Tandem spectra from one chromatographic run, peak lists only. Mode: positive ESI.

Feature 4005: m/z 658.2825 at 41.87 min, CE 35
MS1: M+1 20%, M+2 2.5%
<masses>275.1423 363.2260 364.2384 407.2310 408.2050 614.2854</masses>
<heights>6 28 40 75 100 7</heights>

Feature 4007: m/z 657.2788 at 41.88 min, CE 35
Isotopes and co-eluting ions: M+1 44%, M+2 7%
<masses>275.2102 363.2114 407.1523</masses>
<heights>5 39 100</heights>

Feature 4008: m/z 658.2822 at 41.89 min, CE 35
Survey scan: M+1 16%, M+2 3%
<masses>363.2644 364.2636 407.1505 408.1514 614.3309</masses>
<heights>28 38 62 100 7</heights>

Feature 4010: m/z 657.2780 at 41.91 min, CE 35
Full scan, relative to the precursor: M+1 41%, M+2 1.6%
<masses>363.2665 407.1273</masses>
<heights>38 100</heights>

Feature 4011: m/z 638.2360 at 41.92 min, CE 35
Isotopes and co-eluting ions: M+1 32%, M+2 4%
<masses>288.2022 344.2232 388.1111</masses>
<heights>8 50 100</heights>

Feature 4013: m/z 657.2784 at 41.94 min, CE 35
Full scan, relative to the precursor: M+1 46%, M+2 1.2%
<masses>275.1252 363.2206 407.1572</masses>
<heights>4 38 100</heights>

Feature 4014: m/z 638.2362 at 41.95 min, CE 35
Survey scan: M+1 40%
<masses>288.1455 344.2145 388.0958</masses>
<heights>9 55 100</heights>

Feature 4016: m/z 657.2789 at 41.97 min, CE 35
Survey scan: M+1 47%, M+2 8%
<masses>363.2451 407.1202</masses>
<heights>35 100</heights>

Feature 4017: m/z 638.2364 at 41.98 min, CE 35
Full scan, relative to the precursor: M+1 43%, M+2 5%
<masses>288.1451 344.2069 388.1197</masses>
<heights>8 55 100</heights>

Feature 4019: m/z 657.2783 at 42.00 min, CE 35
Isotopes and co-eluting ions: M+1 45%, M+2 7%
<masses>363.2446 407.1307</masses>
<heights>33 100</heights>

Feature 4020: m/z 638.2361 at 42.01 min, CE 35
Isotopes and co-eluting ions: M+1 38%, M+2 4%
<masses>288.1511 344.2116 388.1113</masses>
<heights>9 54 100</heights>

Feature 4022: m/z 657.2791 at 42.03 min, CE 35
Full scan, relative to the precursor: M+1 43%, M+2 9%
<masses>363.2372 407.1216</masses>
<heights>32 100</heights>

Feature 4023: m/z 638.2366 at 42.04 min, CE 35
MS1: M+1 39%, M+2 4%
<masses>288.2044 344.2160 388.1002</masses>
<heights>9 49 100</heights>

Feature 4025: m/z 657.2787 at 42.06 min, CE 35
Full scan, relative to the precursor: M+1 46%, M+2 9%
<masses>363.2346 407.1260</masses>
<heights>30 100</heights>

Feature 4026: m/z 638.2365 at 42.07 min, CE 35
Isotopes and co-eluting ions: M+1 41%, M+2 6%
<masses>288.1223 344.2179 388.0997</masses>
<heights>8 51 100</heights>

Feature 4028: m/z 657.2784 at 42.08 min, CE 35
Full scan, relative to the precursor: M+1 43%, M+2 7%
<masses>363.2530 407.1479</masses>
<heights>31 100</heights>

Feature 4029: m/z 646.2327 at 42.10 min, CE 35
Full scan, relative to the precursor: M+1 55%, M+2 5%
<masses>234.0615 278.1797 290.1665 334.1335 396.0848 540.1272 584.1629</masses>
<heights>20 8 100 54 32 81 43</heights>

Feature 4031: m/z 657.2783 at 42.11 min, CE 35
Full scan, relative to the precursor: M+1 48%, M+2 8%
<masses>363.2069 407.1233</masses>
<heights>30 100</heights>

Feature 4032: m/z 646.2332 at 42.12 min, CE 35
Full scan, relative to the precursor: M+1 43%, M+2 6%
<masses>234.1180 278.1439 290.1421 334.1415 396.0308 540.1918 584.0916</masses>
<heights>20 7 100 54 32 80 42</heights>

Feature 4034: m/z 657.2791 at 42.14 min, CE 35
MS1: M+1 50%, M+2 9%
<masses>363.2255 407.1285</masses>
<heights>27 100</heights>

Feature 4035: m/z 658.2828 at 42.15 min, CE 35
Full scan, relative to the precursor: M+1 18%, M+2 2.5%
<masses>363.2538 364.2600 407.1472 408.1301 614.4161</masses>
<heights>27 33 69 100 12</heights>

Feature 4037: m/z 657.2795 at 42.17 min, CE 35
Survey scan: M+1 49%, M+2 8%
<masses>363.2191 407.1203</masses>
<heights>29 100</heights>

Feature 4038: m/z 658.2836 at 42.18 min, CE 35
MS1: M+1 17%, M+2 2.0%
<masses>275.1783 363.2288 364.3326 407.1400 408.1417 614.3990</masses>
<heights>4 25 27 61 100 14</heights>

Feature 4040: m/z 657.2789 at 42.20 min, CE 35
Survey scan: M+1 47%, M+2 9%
<masses>363.1959 407.1281</masses>
<heights>27 100</heights>

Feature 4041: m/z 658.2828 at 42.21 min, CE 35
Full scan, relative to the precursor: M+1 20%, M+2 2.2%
<masses>363.2283 364.2482 407.0810 408.0950 613.2709 614.3685</masses>
<heights>35 20 100 63 6 8</heights>

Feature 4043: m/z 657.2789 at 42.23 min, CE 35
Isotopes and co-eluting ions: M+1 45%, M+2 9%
<masses>363.2294 407.1284</masses>
<heights>28 100</heights>

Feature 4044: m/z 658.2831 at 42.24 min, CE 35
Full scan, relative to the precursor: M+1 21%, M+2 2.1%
<masses>363.2007 364.2220 407.1346 408.1417 614.3144</masses>
<heights>24 32 72 100 7</heights>

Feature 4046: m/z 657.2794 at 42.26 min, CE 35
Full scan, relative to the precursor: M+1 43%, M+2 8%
<masses>363.2410 407.1180</masses>
<heights>28 100</heights>

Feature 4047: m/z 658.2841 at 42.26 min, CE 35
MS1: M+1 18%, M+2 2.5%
<masses>363.2160 364.3371 407.1548 408.1448 613.2817 614.2993</masses>
<heights>34 16 100 53 9 8</heights>

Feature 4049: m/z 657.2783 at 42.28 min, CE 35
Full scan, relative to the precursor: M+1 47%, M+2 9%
<masses>363.2403 407.1229</masses>
<heights>28 100</heights>

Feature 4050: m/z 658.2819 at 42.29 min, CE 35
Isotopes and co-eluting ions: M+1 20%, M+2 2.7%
<masses>363.2607 364.2386 407.1382 408.2235 614.4028</masses>
<heights>21 30 65 100 8</heights>

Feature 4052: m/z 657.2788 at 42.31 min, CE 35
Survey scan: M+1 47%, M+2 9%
<masses>363.2516 407.1432</masses>
<heights>28 100</heights>

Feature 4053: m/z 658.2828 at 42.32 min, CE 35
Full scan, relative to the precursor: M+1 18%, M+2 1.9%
<masses>363.2308 364.2375 407.1630 408.1766 614.4730</masses>
<heights>18 34 69 100 8</heights>

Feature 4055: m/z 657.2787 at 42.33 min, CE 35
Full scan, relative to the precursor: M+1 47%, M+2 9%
<masses>363.2394 407.1199</masses>
<heights>28 100</heights>

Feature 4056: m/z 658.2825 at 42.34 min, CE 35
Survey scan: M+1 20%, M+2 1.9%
<masses>363.2216 364.2997 407.1627 408.2219 614.4182</masses>
<heights>25 33 67 100 15</heights>

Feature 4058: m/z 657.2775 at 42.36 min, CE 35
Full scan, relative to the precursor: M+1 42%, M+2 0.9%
<masses>363.2249 407.1439</masses>
<heights>28 100</heights>

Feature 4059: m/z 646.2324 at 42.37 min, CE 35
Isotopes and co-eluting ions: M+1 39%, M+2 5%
<masses>234.1134 278.1384 290.1545 334.1554 396.0435 540.1169 584.1726</masses>
<heights>19 6 100 42 32 81 32</heights>

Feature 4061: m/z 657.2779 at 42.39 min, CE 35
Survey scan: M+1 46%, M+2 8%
<masses>363.2417 407.1533</masses>
<heights>29 100</heights>

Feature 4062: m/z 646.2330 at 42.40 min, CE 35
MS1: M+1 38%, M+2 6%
<masses>234.1070 278.1246 290.1462 334.1480 396.0323 540.1288 584.1860</masses>
<heights>20 5 100 42 28 78 34</heights>

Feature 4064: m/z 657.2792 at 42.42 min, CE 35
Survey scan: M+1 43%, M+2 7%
<masses>363.2276 407.1233</masses>
<heights>31 100</heights>

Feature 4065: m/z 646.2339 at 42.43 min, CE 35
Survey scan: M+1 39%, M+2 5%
<masses>234.1055 278.1391 290.1370 334.2135 396.0080 540.1047 584.2031</masses>
<heights>21 6 100 41 29 81 34</heights>

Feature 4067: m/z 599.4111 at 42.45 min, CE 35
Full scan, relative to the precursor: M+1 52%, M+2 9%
<masses>207.2232 209.1902 221.1736 233.1103 281.1841 364.2485 377.2635 391.3103 415.3430 441.3227 489.4331 493.4150 507.3204 563.4417 581.3838</masses>
<heights>5 5 12 4 7 5 6 4 4 6 6 5 100 6 35</heights>

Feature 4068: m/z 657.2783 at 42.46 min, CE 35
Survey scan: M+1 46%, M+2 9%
<masses>363.3282 407.1109 613.2825</masses>
<heights>32 100 4</heights>

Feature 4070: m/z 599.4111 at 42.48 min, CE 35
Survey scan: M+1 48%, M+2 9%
<masses>209.2225 221.1826 233.1564 281.2761 299.2961 364.3504 377.2682 441.3112 489.3508 507.3260 563.4421 581.3770</masses>
<heights>4 15 5 7 5 5 6 8 6 100 8 37</heights>

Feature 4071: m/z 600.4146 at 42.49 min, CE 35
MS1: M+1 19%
<masses>207.2211 209.1538 221.1571 222.1728 281.3065 299.2494 359.3237 364.2388 365.2966 377.2770 378.2806 441.2786 507.3520 508.3586 563.4070 564.4372 581.3936 582.4053</masses>
<heights>6 8 20 6 9 6 6 6 7 12 6 9 100 69 13 9 77 50</heights>

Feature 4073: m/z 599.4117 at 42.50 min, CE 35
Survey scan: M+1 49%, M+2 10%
<masses>207.1614 209.2193 233.1728 281.2336 299.2705 377.3646 391.2609 415.3577 441.3550 489.4008 493.3804 507.3257 563.3746 581.4656</masses>
<heights>4 5 4 6 4 5 6 5 8 5 4 100 9 34</heights>

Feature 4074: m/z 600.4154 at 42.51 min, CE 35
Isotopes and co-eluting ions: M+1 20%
<masses>207.1569 209.1986 221.1744 222.2654 233.1471 281.2236 299.2797 364.3000 365.2893 377.3156 391.3434 441.2980 507.3377 508.3655 563.4044 564.4811 581.3777 582.4053</masses>
<heights>8 8 23 6 7 10 6 7 6 11 10 10 100 79 14 9 86 65</heights>

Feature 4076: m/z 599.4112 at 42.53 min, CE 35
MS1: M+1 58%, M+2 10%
<masses>207.1652 209.2464 221.1572 233.2627 281.3430 299.2482 377.2213 415.3496 441.3879 489.4556 493.3987 507.3383 563.4953 581.4594</masses>
<heights>4 5 13 5 7 5 4 4 7 6 4 100 7 36</heights>

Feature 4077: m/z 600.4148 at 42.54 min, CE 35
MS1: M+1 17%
<masses>207.1646 209.2064 221.1184 222.1256 233.1668 281.2349 359.3523 365.2801 377.3026 391.3394 441.2643 489.4373 507.3209 508.3788 563.3880 564.4901 581.3936 582.4101</masses>
<heights>6 7 22 7 7 7 6 8 8 6 9 6 76 100 12 12 64 54</heights>

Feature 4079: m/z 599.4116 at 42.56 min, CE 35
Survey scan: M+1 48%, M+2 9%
<masses>209.2357 221.1189 233.2407 281.2014 364.2911 377.2379 415.3044 441.3184 489.4164 493.3320 507.3250 563.4559 581.4750</masses>
<heights>5 14 5 7 4 5 4 6 5 4 100 8 40</heights>

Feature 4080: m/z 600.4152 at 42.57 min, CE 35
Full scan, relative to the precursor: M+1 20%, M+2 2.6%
<masses>207.1292 209.1895 222.1894 233.1972 281.2259 299.2461 359.3620 365.2540 377.3120 391.2686 441.2576 490.3559 507.3436 508.4294 563.3867 564.3966 581.3781 582.4095</masses>
<heights>8 8 6 7 8 7 6 7 13 7 9 6 100 75 16 11 95 60</heights>

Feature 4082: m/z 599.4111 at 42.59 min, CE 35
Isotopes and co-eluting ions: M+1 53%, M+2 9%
<masses>207.1757 209.2367 221.1916 233.1889 281.2728 299.2267 364.2535 377.2833 391.3360 441.3674 489.3140 493.4246 507.3477 563.4370 581.3776</masses>
<heights>5 5 16 5 7 5 5 6 4 7 6 5 100 8 50</heights>

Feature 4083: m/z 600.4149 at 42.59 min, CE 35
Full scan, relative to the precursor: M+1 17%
<masses>209.2680 221.1219 233.2085 281.2136 299.1487 359.3682 364.2752 365.2925 377.1693 378.2432 391.2504 441.2718 507.3507 508.4124 563.3869 564.4133 581.3976 582.4230</masses>
<heights>10 27 10 7 9 7 8 7 11 7 8 9 97 100 12 11 81 70</heights>

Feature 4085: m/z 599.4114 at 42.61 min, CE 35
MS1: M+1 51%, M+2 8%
<masses>209.1855 221.1024 233.2446 281.2232 299.2331 359.2980 364.2402 373.2697 377.2979 415.2592 441.4239 489.4218 507.3193 563.4722 581.3857</masses>
<heights>6 14 4 8 5 5 5 5 6 5 6 5 100 9 45</heights>

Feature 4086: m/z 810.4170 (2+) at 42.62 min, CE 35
<masses>666.0474 680.0605 722.3874 722.9974 727.6776 736.5591 737.4641 787.8653 788.5154 793.2318 1065.4623 1164.4999 1165.5444 1221.5533 1222.5160</masses>
<heights>15 50 8 8 5 100 7 11 9 9 8 16 9 8 5</heights>

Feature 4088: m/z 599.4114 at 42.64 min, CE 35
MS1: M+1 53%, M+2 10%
<masses>207.1870 209.1082 221.1087 233.1895 237.1953 281.2573 364.2879 365.3177 373.2316 377.3550 391.3063 415.3937 441.3775 489.4348 493.3459 507.3465 563.4353 581.3742</masses>
<heights>5 6 19 6 5 8 5 5 5 7 6 5 6 5 5 100 12 66</heights>

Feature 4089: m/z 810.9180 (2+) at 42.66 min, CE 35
<masses>666.0596 679.8193 680.4854 722.3807 723.0367 727.7321 736.5815 737.4593 788.0710 793.3937 1065.5171 1164.5200 1165.5653 1221.5735</masses>
<heights>13 31 25 9 6 6 100 7 16 6 7 17 10 7</heights>

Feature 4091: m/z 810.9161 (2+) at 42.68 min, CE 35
<masses>666.0264 680.0445 680.8913 722.4078 723.0233 727.7742 736.5778 737.4323 788.1117 793.6131 994.5101 1065.5306 1164.4995 1165.5581 1221.5752 1222.6040</masses>
<heights>15 52 4 9 9 5 100 7 18 8 4 8 17 9 8 5</heights>

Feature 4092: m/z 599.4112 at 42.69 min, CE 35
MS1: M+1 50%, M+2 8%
<masses>207.0941 209.1855 221.1855 233.2146 237.1732 281.1329 299.1475 359.3414 377.2878 391.4038 441.3154 489.4678 493.3821 495.2305 507.3362 555.3970 563.4662 581.3841</masses>
<heights>5 6 14 4 4 5 5 5 7 6 8 6 5 16 100 6 10 64</heights>

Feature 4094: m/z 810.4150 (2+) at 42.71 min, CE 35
<masses>665.8171 666.4811 679.8239 680.4573 722.3929 723.0568 736.5876 737.4461 788.1324 793.5262 801.6567 994.4719 1065.4957 1164.5239 1165.5474 1221.5614 1222.6052</masses>
<heights>7 7 31 24 7 6 100 7 15 7 4 4 8 15 9 8 5</heights>

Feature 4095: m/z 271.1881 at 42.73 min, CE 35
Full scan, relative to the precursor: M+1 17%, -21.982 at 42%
<masses>166.9560 171.0578 197.0463 214.9616 229.1889 230.1307 239.1817 243.0971 253.3182 254.1915</masses>
<heights>9 10 32 84 43 58 60 100 38 22</heights>

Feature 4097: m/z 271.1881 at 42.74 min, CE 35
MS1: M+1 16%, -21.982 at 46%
<masses>139.8505 215.2044 225.2696 228.0302 241.9665 242.8183 253.1512 254.1803</masses>
<heights>13 47 54 34 15 31 100 22</heights>

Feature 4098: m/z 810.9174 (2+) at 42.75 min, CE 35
<masses>665.8130 666.4576 680.0363 681.0152 722.6259 727.6761 736.5874 737.4668 788.1561 793.1473 1065.4629 1164.5197 1165.5640 1221.5889</masses>
<heights>10 7 53 5 12 5 100 7 20 5 7 17 10 8</heights>

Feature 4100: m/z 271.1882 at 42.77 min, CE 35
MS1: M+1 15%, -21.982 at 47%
<masses>133.0577 136.8548 147.1333 154.9783 162.9840 165.1651 174.9165 187.1739 200.1156 211.0336 213.1854 215.1194 243.2839 253.0799 254.3036 255.3155 262.2936 263.0736</masses>
<heights>15 29 20 21 73 40 32 14 47 24 48 67 80 100 33 26 25 27</heights>

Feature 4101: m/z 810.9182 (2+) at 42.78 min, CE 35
<masses>666.0712 680.0581 681.0173 722.6109 727.7722 736.4036 737.0100 788.1157 792.8430 793.5849 801.6464 994.4048 1065.4834 1066.5284 1164.5275 1165.5940 1221.6123 1222.6145</masses>
<heights>20 84 8 21 9 100 70 29 5 12 7 6 12 6 28 14 11 7</heights>

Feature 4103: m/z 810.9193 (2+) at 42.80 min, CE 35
<masses>666.0674 679.8245 680.4714 722.6343 727.7482 736.3766 736.9983 787.8582 788.5339 793.4113 801.6939 994.4622 1065.4791 1066.5574 1164.4872 1165.5258 1221.5375 1222.6040</masses>
<heights>25 46 40 23 8 100 69 17 13 7 6 6 12 6 27 17 12 7</heights>

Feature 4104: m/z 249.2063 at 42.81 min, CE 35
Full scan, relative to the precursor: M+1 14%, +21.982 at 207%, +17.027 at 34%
<masses>100.9785 114.9808 117.0425 173.0095 175.1261 231.0742</masses>
<heights>5 33 12 100 4 5</heights>

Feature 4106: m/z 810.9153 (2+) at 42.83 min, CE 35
<masses>665.8420 666.5316 679.8339 680.5136 722.6202 727.7021 736.3658 737.0038 788.0945 793.1396 793.9865 994.4683 1065.4578 1066.4819 1164.5527 1165.5582 1221.5525 1222.5764</masses>
<heights>16 11 55 42 23 7 100 74 32 13 5 6 14 7 30 16 14 7</heights>

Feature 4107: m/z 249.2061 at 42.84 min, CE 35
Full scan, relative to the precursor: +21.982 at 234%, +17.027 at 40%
<masses>101.0871 115.0575 117.0233 173.0036 175.0675 231.0094</masses>
<heights>5 36 11 100 5 5</heights>

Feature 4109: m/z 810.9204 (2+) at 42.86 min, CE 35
<masses>666.1143 679.8665 680.4805 722.6852 727.6932 736.5621 737.3995 788.1249 793.2407 1065.5020 1164.5537 1165.5464 1221.5620 1222.6191</masses>
<heights>13 32 24 12 5 100 12 18 7 7 18 11 8 5</heights>

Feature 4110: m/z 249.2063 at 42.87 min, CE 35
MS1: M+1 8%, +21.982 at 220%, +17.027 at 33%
<masses>100.9593 114.9712 117.1084 172.9959 175.0471 231.0070</masses>
<heights>6 35 11 100 5 6</heights>

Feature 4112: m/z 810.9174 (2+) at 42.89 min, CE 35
<masses>666.0811 680.0547 681.0616 722.6146 727.6927 736.5882 737.4673 788.1707 793.3831 801.6927 1065.4534 1066.5068 1164.4929 1165.5233 1221.5566 1222.5776</masses>
<heights>15 54 5 15 6 100 8 18 9 4 7 4 17 10 7 4</heights>

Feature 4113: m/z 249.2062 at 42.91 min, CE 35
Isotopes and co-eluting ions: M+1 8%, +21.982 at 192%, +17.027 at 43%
<masses>100.9734 115.0437 117.0790 173.0783 175.0556 231.1312</masses>
<heights>5 32 11 100 5 9</heights>

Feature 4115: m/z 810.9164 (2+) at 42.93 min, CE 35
<masses>666.1094 680.0422 681.0403 722.6114 728.1237 736.5776 737.4537 788.1114 793.2126 994.4782 1065.4849 1164.5101 1165.5331 1221.5801 1222.5992</masses>
<heights>14 54 4 15 6 100 7 19 9 4 8 18 10 8 5</heights>

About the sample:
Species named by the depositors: Eucalyptus camaldulensis
Instrument: LTQ-FT (Thermo Fisher Scientific)
Sample: isolate: KDRI2022_SE32_EC0001; organism: Eucalyptus camaldulensis; tissue: leaf
Project: Eucalyptus camaldulensis leaf metabolite analysis
